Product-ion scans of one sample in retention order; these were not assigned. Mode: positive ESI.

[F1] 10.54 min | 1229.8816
#Peak m/z	Abundance
87.0450	1
89.0607	3
95.0169	1
103.0757	25
104.0795	1
104.8547	1
118.0244	1
133.0862	1
147.0480	1
147.1014	6
167.0420	1
168.2121	1
209.8941	1
225.0425	1
288.1562	1
290.2878	1
309.2787	6
310.2807	6
311.2901	3
359.0294	1
391.3410	1
455.2110	1
871.7032	1
947.6287	4
948.6329	2
1126.4459	1
1229.8834	100

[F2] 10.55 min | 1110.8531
#Peak m/z	Abundance
81.0704	4
83.0861	3
87.0443	1
89.0602	5
95.0860	5
97.1017	2
103.0758	15
109.1014	2
117.0907	1
121.1010	1
133.0860	2
135.1162	1
147.1014	3
281.2469	3
283.2629	100
284.2664	20
309.2786	75
310.2821	16
311.2920	3
327.2881	1
353.3043	2
1110.8483	1

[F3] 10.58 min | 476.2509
#Peak m/z	Abundance
83.0503	3
87.0933	3
89.0609	3
103.0770	2
111.0455	13
120.0757	2
127.0768	4
129.0557	5
155.0704	100
156.0752	4
173.0809	25
200.2372	73
201.2264	3
201.2436	14
217.1081	18
389.1872	10
412.9622	2
433.2068	85
434.2091	23
449.2069	3

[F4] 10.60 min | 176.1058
#Peak m/z	Abundance
81.0453	3
82.0531	38
83.0564	2
83.0609	4
86.0242	1
93.0452	8
94.0531	16
95.0609	22
96.0448	1
96.0690	3
97.0765	3
107.0607	3
108.0569	2
108.0686	10
109.0400	3
109.0769	3
110.0716	4
119.0605	1
120.0558	8
122.0715	4
124.0872	1
134.0714	54
135.0792	100
136.0740	4
136.0856	11
137.0820	3
137.0944	2
148.0869	3
149.0821	4
149.0942	1
150.1023	2
153.0896	7
160.0866	2
161.0820	10
176.1058	64

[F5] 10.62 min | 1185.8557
#Peak m/z	Abundance
89.0606	2
95.0165	1
103.0757	17
104.0793	1
133.0863	1
147.0475	1
147.1012	4
225.0427	1
309.2777	4
310.2821	4
311.2881	2
312.2899	1
710.3885	1
903.6047	4
904.6153	2
1185.8566	100

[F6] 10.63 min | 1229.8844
#Peak m/z	Abundance
78.0986	1
87.0448	2
89.0603	3
91.9240	2
95.0165	2
103.0757	65
112.0878	3
133.0863	2
147.0478	3
147.1015	12
155.1697	1
184.8215	2
283.2644	3
297.2811	2
309.2807	8
310.2850	6
332.0119	1
406.8983	2
426.3025	2
649.5594	2
947.6309	3
948.6403	2
1229.8835	100

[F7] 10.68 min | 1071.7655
#Peak m/z	Abundance
87.0454	4
89.0602	7
91.0587	5
95.0174	5
103.0758	100
104.0802	5
107.0531	1
115.0769	1
117.0922	1
133.0876	5
145.0691	1
147.0476	6
147.1015	20
167.0569	2
181.0732	2
225.0452	4
259.0515	1
285.0130	1
299.0658	3
447.3524	2
495.2809	1

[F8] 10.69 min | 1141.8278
#Peak m/z	Abundance
89.0611	1
95.0172	1
103.0757	15
104.0797	1
133.0872	1
147.1014	3
225.0459	1
309.2795	3
310.2821	3
311.2924	2
312.2942	1
859.5706	4
860.5723	3
1141.8304	100

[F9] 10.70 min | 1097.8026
#Peak m/z	Abundance
87.0451	1
89.0605	2
95.0172	1
103.0757	21
104.0799	1
147.0487	1
147.1014	5
225.0445	1
299.0658	1
309.2796	2
310.2809	2
815.5482	3
816.5686	1
1097.8038	100

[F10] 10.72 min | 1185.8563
#Peak m/z	Abundance
89.0606	4
91.0585	1
95.0166	1
103.0757	32
131.0712	1
133.0872	1
145.0682	1
146.1036	1
147.0479	1
147.1021	7
213.9028	1
216.9678	1
225.0448	1
269.2479	1
283.2649	2
297.2799	1
309.2804	5
310.2845	5
311.2939	2
367.3250	1
401.3171	1
524.5164	1
618.2366	1
689.0249	1
862.1548	1
876.1823	1
903.6089	3
904.6103	2
1001.6021	1
1084.3330	1
1185.8571	100

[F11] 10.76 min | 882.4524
#Peak m/z	Abundance
87.0454	5
89.0602	12
91.0585	3
95.0165	8
103.0757	100
104.0802	5
115.0764	1
117.0920	2
133.0874	5
147.0491	4
147.1015	20
148.1061	1
167.0577	4
177.1133	2
189.0962	1
195.0528	1
225.0459	6
237.0815	2
239.0985	2
253.1651	1
285.0126	2
299.0660	6
300.0680	2
305.2403	1
319.1776	1
363.2039	2
384.0822	1
407.2336	1
419.0001	1
447.3513	2
451.2599	2
549.4201	1
682.2750	1
816.7509	1

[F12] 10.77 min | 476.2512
#Peak m/z	Abundance
83.0501	2
85.0773	1
90.9776	2
111.0453	5
116.1445	2
127.0768	1
130.1600	5
155.0701	51
156.0746	3
173.0808	11
200.2371	100
201.2404	24
202.2469	1
217.1070	11
241.2279	1
271.1118	1
389.1862	7
433.2067	45
434.2112	14
464.0168	2

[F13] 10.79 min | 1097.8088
#Peak m/z	Abundance
89.0610	1
103.0758	6
147.1022	1
309.2822	1
310.2857	1
815.5490	3
816.5557	2
1097.8046	100

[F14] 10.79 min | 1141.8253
#Peak m/z	Abundance
90.9776	1
103.0756	9
147.1039	2
158.9657	2
226.9552	3
309.2818	1
310.2847	1
311.2915	1
859.5753	5
860.5938	1
903.8666	1
1141.8300	100

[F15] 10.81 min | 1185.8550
#Peak m/z	Abundance
89.0612	4
90.9781	13
103.0757	62
104.0803	3
147.1034	12
158.9661	14
226.9547	18
274.8408	3
290.3406	3
335.3077	3
468.1789	3
495.7636	3
531.9044	3
651.1444	4
653.9940	3
746.5361	3
835.7172	3
1082.4093	3
1185.8546	100

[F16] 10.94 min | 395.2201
#Peak m/z	Abundance
116.9722	53
116.9858	20
118.9689	23
131.0018	20
143.0016	10
145.0171	15
157.0177	15
158.9974	25
167.0385	9
173.0108	61
174.9924	71
175.0083	20
176.9880	21
177.0054	42
181.0541	17
184.0741	11
185.0133	21
187.0289	27
189.0056	91
191.0035	20
191.0237	25
195.0709	19
199.0292	21
203.0245	25
209.0861	18
229.0757	9
313.1718	21
331.1775	100
332.1855	23
333.1791	25
334.8109	32
349.1883	79
350.1898	30
351.1826	34
367.2045	26
368.2054	9

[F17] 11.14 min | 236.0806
#Peak m/z	Abundance
83.0504	4
83.0866	3
84.9610	9
101.0613	3
102.9716	3
111.0455	10
113.9652	10
119.0025	3
127.0758	3
131.9751	3
149.0729	3
155.0702	61
155.9766	8
159.0349	3
159.0694	7
163.0275	33
169.9327	22
173.0831	13
181.0402	7
181.0645	8
183.9147	16
185.9293	7
193.0969	18
201.9225	29
203.9385	22
208.8854	3
213.9226	100
214.0853	20
214.9264	7
217.1088	4
219.9364	10
226.8980	6
228.9105	3
229.0769	4
231.9336	16
236.0805	82

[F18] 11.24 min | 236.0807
#Peak m/z	Abundance
83.0502	2
84.9607	4
101.0609	2
111.0455	6
113.9651	8
119.0030	2
124.0474	2
155.0702	27
155.9765	5
156.0749	2
159.0691	4
163.0277	15
169.9327	17
172.0580	2
173.0809	7
174.0864	4
181.0637	3
183.9121	23
185.9306	7
193.0974	10
195.9138	2
201.9224	26
203.9382	21
208.8840	3
213.8934	4
213.9224	100
214.0684	2
214.0887	8
214.9266	7
215.9047	2
217.1097	4
219.9363	9
226.8966	4
229.0778	2
231.9332	15
236.0801	28

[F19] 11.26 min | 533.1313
#Peak m/z	Abundance
76.0355	6
93.0191	5
102.0925	5
155.0715	17
176.9884	7
179.0007	51
201.0219	6
221.1123	5
267.0567	34
271.0308	42
289.0370	53
315.0571	23
333.0659	7
363.0160	6
377.0887	100
378.0963	13
491.6985	7
505.1430	10
533.1317	89

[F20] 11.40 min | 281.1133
#Peak m/z	Abundance
84.9609	3
87.0451	3
89.0602	28
107.0706	28
113.9652	8
121.0777	3
147.0576	10
149.0726	3
175.0526	14
193.0625	3
193.1001	30
197.8939	4
206.8708	3
206.8904	3
208.8832	24
213.8911	10
215.9040	2
218.8698	5
219.0763	100
220.0829	14
224.8798	3
226.8977	14
229.9065	3
231.8994	55
234.8870	2
236.8782	33
237.0870	42
238.0930	7
241.8873	20
249.9120	5
253.8856	15
254.8907	3
257.8802	10
259.8943	28

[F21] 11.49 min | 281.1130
#Peak m/z	Abundance
84.9606	2
89.0602	28
90.0646	2
107.0707	32
113.9645	3
134.0202	2
147.0573	9
149.0720	4
165.1519	2
167.0833	2
175.0504	17
193.0628	3
193.0999	28
197.8936	2
208.8831	18
213.8904	3
215.9042	3
219.0763	100
220.0797	13
226.8962	7
231.9030	32
233.9179	2
236.8778	22
237.0871	39
238.0929	7
241.8831	13
249.9114	3
253.8808	15
254.8894	2
257.8788	4
257.9041	2
259.8944	18

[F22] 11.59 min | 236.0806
#Peak m/z	Abundance
111.0456	3
155.0703	15
156.0755	2
159.0689	1
163.0277	7
169.9327	19
172.0591	2
173.0816	4
183.9121	20
184.9138	2
185.9277	6
193.1000	4
195.9146	2
201.9226	25
203.9384	20
213.8941	4
213.9226	100
214.0888	3
214.9229	7
217.1095	2
219.9334	12
231.9332	18
232.9350	1
236.0804	20

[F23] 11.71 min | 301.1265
#Peak m/z	Abundance
89.0614	2
155.0715	5
195.8979	6
206.8896	10
209.8956	3
213.9088	6
224.8978	20
251.8852	28
254.8522	14
256.8547	4
260.8720	3
267.8999	5
268.8532	7
269.8553	5
277.8688	12
278.8756	5
301.1256	100

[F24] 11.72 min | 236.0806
#Peak m/z	Abundance
83.0503	2
84.9608	2
111.0447	3
155.0702	15
156.0749	1
163.0277	7
169.9329	18
173.0834	3
181.0401	1
181.0653	2
183.9122	22
184.9138	1
185.9278	6
186.9376	3
193.0977	4
201.9227	25
203.9385	20
204.9411	2
213.8942	3
213.9226	100
214.0858	5
214.9264	8
219.9330	12
231.9331	18
236.0805	21

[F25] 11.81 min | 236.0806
#Peak m/z	Abundance
83.0504	1
111.0454	3
129.0562	1
155.0703	15
156.0755	3
159.0692	2
163.0299	7
169.9328	21
172.0586	2
173.0834	3
181.0400	2
181.0638	1
183.9119	23
185.9305	6
186.9371	1
193.1000	3
195.9146	1
201.9227	26
202.9242	1
203.9382	23
213.8940	3
213.9225	100
214.0855	8
214.9269	8
217.1085	1
219.9330	11
231.9332	16
236.0804	16

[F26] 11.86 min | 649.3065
#Peak m/z	Abundance
83.0504	4
111.0453	8
132.1509	4
155.0702	100
161.9838	4
173.0836	20
217.1106	25
262.0209	5
649.3156	10

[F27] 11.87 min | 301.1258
#Peak m/z	Abundance
84.9608	3
116.1179	2
155.0717	4
195.8965	3
206.8904	6
224.9013	14
251.8639	3
251.8893	14
254.8517	3
256.8547	3
268.8558	4
269.8531	4
277.8679	6
278.8759	4
301.1256	100

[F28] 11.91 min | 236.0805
#Peak m/z	Abundance
84.9608	1
111.0446	4
155.0702	18
156.0748	2
159.0686	1
163.0300	9
169.9329	20
173.0808	5
177.0568	1
181.0393	2
181.0640	2
183.9121	23
185.9278	6
186.9370	2
193.1002	4
195.9139	2
201.9227	27
202.9261	3
203.9383	22
213.8944	4
213.9226	100
214.0890	5
214.9264	8
217.1085	1
219.9330	10
229.0776	1
231.9333	18
232.9369	2
236.0804	22

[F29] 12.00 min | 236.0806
#Peak m/z	Abundance
83.0502	11
89.0608	10
101.0610	28
111.0387	7
111.0454	39
127.0300	7
129.0556	7
155.0701	59
173.0810	76
174.0853	24
179.1079	10
193.0971	100
197.9731	7
217.1099	35
218.1119	11
236.0831	10

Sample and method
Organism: Homo sapiens
Acquired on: Q Exactive
Study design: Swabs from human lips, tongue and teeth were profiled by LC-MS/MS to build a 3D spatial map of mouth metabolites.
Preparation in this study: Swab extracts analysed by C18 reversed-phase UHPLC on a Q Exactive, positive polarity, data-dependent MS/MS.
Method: C18 RP-UHPLC, Q Exactive, positive mode
Material: mouth swab
Dataset: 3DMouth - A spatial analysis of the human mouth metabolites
